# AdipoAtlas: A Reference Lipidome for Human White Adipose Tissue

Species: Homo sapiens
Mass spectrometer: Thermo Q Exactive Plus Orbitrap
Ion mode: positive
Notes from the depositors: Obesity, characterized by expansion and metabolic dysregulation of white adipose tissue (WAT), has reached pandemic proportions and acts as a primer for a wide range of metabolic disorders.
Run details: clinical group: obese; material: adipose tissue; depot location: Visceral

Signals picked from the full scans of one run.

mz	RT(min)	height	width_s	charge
413.311	7.84	6.7e5	2	2
773.653	7.85	2.3e6	2	1
157.975	7.85	2.3e6	2	-
745.622	7.85	2.0e6	2	1
758.625	7.85	1.9e6	3	-
184.073	7.85	1.6e6	2	-
809.650	7.85	1.5e6	3	1
562.343	7.85	1.3e6	2	2
781.619	7.85	1.3e6	3	1
158.013	7.85	1.1e6	3	-
180.978	7.85	7.5e5	2	-
175.985	7.85	5.8e5	2	-
677.559	7.85	5.8e5	2	1
751.572	7.85	5.5e5	5	1
837.682	7.85	5.5e5	3	1
540.330	7.85	5.5e5	2	-
800.672	7.85	5.3e5	2	-
727.574	7.85	5.1e5	2	-
388.800	7.85	5.0e5	3	2
385.280	7.85	4.7e5	6	2
753.588	7.85	2.1e6	6	-
167.093	7.86	6.5e5	8	-
215.089	7.86	5.6e5	82	-
156.077	7.86	5.2e5	8	-
165.077	7.88	1.5e6	7	-
161.082	7.88	1.5e6	5	-
154.098	7.88	5.5e5	20	1
754.591	7.90	9.2e5	6	1
584.356	7.91	1.5e6	3	2
363.162	7.91	1.1e6	3	1
180.978	7.91	6.2e5	3	-
341.181	7.91	5.0e5	3	-
715.575	7.91	4.7e5	3	1
385.144	7.91	4.6e5	4	-
214.095	7.91	5.8e5	12	-
214.085	7.91	4.6e5	4	-
741.530	7.92	1.4e6	4	1
703.542	7.92	1.2e6	3	1
723.049	7.92	1.1e6	2	-
703.607	7.92	8.8e5	3	-
723.539	7.92	7.8e5	4	1
216.085	7.93	3.0e6	7	-
815.699	7.96	3.2e6	6	1
722.547	7.96	1.5e6	4	2
802.687	7.96	7.3e5	6	-
814.687	7.96	6.4e5	4	-
801.542	7.96	5.6e5	4	1
724.543	7.96	5.4e5	5	-
371.264	7.97	2.3e6	3	2
391.777	7.97	2.1e6	3	2
157.975	7.97	1.8e6	4	-
200.997	7.97	1.8e6	3	-
164.128	7.97	8.4e5	3	-
383.789	7.97	8.2e5	4	2
400.764	7.97	6.1e5	3	2
370.257	7.97	4.7e5	3	2
741.530	7.98	1.6e6	3	1
151.098	7.98	1.5e6	6	-
727.562	7.98	1.2e6	5	-
723.538	7.98	9.6e5	5	-
156.077	7.98	6.3e5	5	-
703.616	7.98	5.0e5	6	-
711.541	8.01	7.0e5	5	1
163.098	8.02	3.4e6	4	-
216.086	8.02	2.5e6	3	-
161.082	8.02	1.4e6	9	-
175.098	8.02	7.1e5	4	-
167.093	8.02	7.1e5	9	1
165.077	8.03	1.1e6	9	-
428.373	8.03	7.8e5	5	1
199.001	8.04	3.3e6	2	-
697.525	8.04	1.3e6	3	1
673.528	8.04	8.4e5	3	1
357.249	8.04	5.0e5	4	2
163.098	8.08	3.6e6	12	-
175.098	8.08	7.1e5	5	-
661.528	8.10	5.1e5	5	-
151.098	8.10	1.5e6	12	-
508.376	8.11	2.1e6	4	1
184.073	8.11	1.6e6	3	-
159.970	8.11	1.0e6	11	-
158.154	8.11	5.8e5	5	1
157.975	8.12	2.5e6	5	-
165.051	8.12	2.1e6	11	1
200.997	8.12	2.0e6	5	1
584.356	8.12	2.0e6	4	2
815.700	8.12	1.9e6	5	1
424.342	8.12	1.8e6	4	1
562.343	8.12	1.6e6	5	2
719.569	8.12	1.5e6	4	1
186.995	8.12	1.4e6	3	-
199.039	8.12	9.2e5	4	1
180.978	8.12	9.1e5	4	-
685.468	8.12	8.8e5	7	1
363.746	8.12	8.7e5	3	2
343.233	8.12	7.3e5	6	2
222.005	8.12	6.0e5	5	-
813.684	8.12	6.0e5	5	-
550.387	8.12	5.2e5	3	1
211.012	8.12	4.6e5	5	-
175.098	8.14	6.4e5	3	-
152.082	8.15	8.5e5	22	-
186.995	8.17	1.7e6	2	-
268.998	8.17	1.3e6	5	-
544.339	8.18	1.8e6	6	1
494.361	8.18	5.7e5	6	1
158.013	8.19	1.2e6	11	-
175.098	8.20	7.2e5	7	-
546.354	8.21	3.6e6	5	-
398.327	8.21	1.4e6	5	-
562.327	8.21	6.3e5	5	1
502.327	8.23	1.6e6	3	1
551.382	8.23	1.2e6	2	1
606.370	8.23	1.1e6	5	2
547.357	8.23	1.0e6	5	-
528.393	8.23	7.3e5	2	-
165.051	8.27	1.8e6	2	1
703.575	8.28	2.9e6	2	1
647.512	8.28	2.1e6	2	1
544.338	8.28	1.9e6	2	1
546.354	8.28	1.9e6	2	1
551.381	8.28	1.8e6	2	1
502.327	8.28	1.6e6	2	1
184.073	8.28	1.4e6	2	-
166.086	8.28	1.4e6	3	-
403.361	8.28	1.2e6	2	1
199.999	8.28	1.0e6	5	-
370.295	8.28	9.7e5	2	1
528.393	8.28	9.5e5	2	-
815.700	8.28	8.0e5	2	1
222.005	8.28	7.0e5	2	-
562.344	8.28	6.9e5	2	2
552.402	8.28	5.9e5	3	1
400.342	8.28	5.6e5	2	-
222.055	8.28	5.0e5	7	-
725.557	8.28	4.6e5	3	-
186.995	8.29	8.2e5	4	-
175.098	8.30	7.0e5	4	-
161.082	8.30	1.3e6	8	-
268.998	8.30	9.0e5	12	-
550.387	8.33	3.4e6	2	1
606.370	8.33	2.2e6	3	2
166.086	8.33	1.7e6	2	-
153.114	8.33	1.6e6	11	-
372.311	8.33	1.5e6	2	1
568.340	8.33	1.5e6	4	1
510.356	8.33	1.0e6	2	-
165.114	8.33	8.7e5	14	-
542.322	8.33	8.5e5	2	1
572.370	8.33	7.1e5	2	1
540.331	8.33	5.3e5	2	2
478.329	8.33	4.9e5	2	-
203.996	8.33	4.8e5	2	-
212.074	8.36	3.0e6	100	1
165.077	8.36	1.4e6	8	-
179.093	8.36	1.1e6	17	1
175.098	8.36	7.9e5	3	-
214.085	8.36	5.5e5	10	-
202.109	8.36	5.2e5	15	-
157.975	8.36	1.8e6	3	-
166.086	8.37	1.6e6	3	-
534.296	8.37	1.4e6	4	1
538.387	8.37	5.2e5	3	-
267.647	8.37	4.9e5	3	2
594.308	8.37	4.7e5	4	-
1013.654	8.37	4.6e5	4	1
214.084	8.39	5.2e5	8	-
223.064	8.39	5.0e5	4	-
184.073	8.41	3.5e6	4	1
158.013	8.41	1.0e6	3	-
566.322	8.41	7.3e5	4	1
1041.685	8.41	5.7e5	3	1
1019.703	8.41	5.7e5	3	1
1069.716	8.41	5.6e5	5	-
570.355	8.41	5.2e5	2	1
529.330	8.41	5.1e5	4	2
562.327	8.42	2.1e6	5	1
166.086	8.42	2.0e6	5	-
548.371	8.42	1.8e6	5	1
584.858	8.42	1.3e6	5	-
606.871	8.42	1.2e6	5	2
429.171	8.42	1.2e6	4	1
527.379	8.42	8.9e5	5	-
622.339	8.42	7.6e5	5	1
543.345	8.42	7.1e5	4	2
536.371	8.42	5.9e5	5	1
161.082	8.42	1.7e6	2	1
152.082	8.42	9.4e5	2	-
214.095	8.42	4.8e5	9	-
1070.720	8.43	4.7e5	5	1
1047.735	8.44	9.8e5	4	1
402.233	8.45	3.6e6	5	1
494.324	8.45	2.6e6	5	1
584.356	8.45	2.1e6	5	1
407.189	8.45	1.2e6	5	1
1052.763	8.45	9.1e5	3	1
482.324	8.45	8.9e5	4	1
1045.720	8.45	8.4e5	3	1
567.355	8.45	6.8e5	4	1
222.055	8.45	6.6e5	5	-
